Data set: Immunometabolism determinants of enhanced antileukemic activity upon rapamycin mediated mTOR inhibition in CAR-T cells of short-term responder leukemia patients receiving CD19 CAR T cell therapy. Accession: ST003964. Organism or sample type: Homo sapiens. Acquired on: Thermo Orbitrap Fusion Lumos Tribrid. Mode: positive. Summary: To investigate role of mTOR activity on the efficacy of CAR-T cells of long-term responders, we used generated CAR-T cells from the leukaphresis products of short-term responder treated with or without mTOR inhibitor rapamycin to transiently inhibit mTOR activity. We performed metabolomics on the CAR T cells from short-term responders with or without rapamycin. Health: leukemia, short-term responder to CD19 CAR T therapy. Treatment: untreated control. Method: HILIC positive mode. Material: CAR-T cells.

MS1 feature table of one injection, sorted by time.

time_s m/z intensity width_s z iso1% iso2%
419 388.2541 1.8e5 76 - - -
419 117.0658 1.7e5 31 - - -
419 334.1863 1.6e5 25 - - -
419 275.0946 1.2e5 10 - - -
419 218.2115 1.2e5 20 - - -
420 121.9661 1.3e6 10 - - -
420 247.1667 1.1e6 27 - - -
420 268.9235 4.8e5 6 - - -
420 235.9132 3.8e5 2 - - -
420 144.9889 3.3e5 4 - - -
420 233.9149 3.0e5 6 - - -
420 551.6319 2.6e5 46 - - -
420 217.1048 2.0e5 22 - - -
420 262.1916 1.6e5 34 - - -
420 86.0600 1.5e6 7 - - -
420 139.1230 8.0e5 9 - - -
420 813.6835 6.5e5 31 1 57 -
420 73.0760 4.6e5 6 - - -
420 159.1573 2.2e5 21 - - -
420 110.0600 1.5e5 17 - - -
420 139.0754 1.3e5 38 - - -
420 205.1700 1.2e5 16 - - -
421 228.0198 1.0e6 100 - - -
421 196.1445 3.9e5 32 - - -
421 166.0723 2.0e5 17 - - -
421 224.1759 2.0e5 35 - - -
421 99.0917 1.5e5 26 - - -
421 127.0978 1.2e5 11 - - -
421 114.0662 2.4e5 14 - - -
421 186.9932 2.2e5 26 - - -
421 101.0710 1.8e5 11 - - -
422 129.1022 1.1e6 3 1 10 -
422 86.0964 5.8e5 6 - - -
422 186.1601 1.5e5 16 - - -
423 145.0971 2.7e5 20 - - -
423 123.0916 1.4e5 29 - - -
423 401.2071 1.3e5 6 - - -
423 731.6059 1.3e5 21 - - -
423 136.0950 8.6e5 6 - - -
423 115.0865 6.0e5 7 - - -
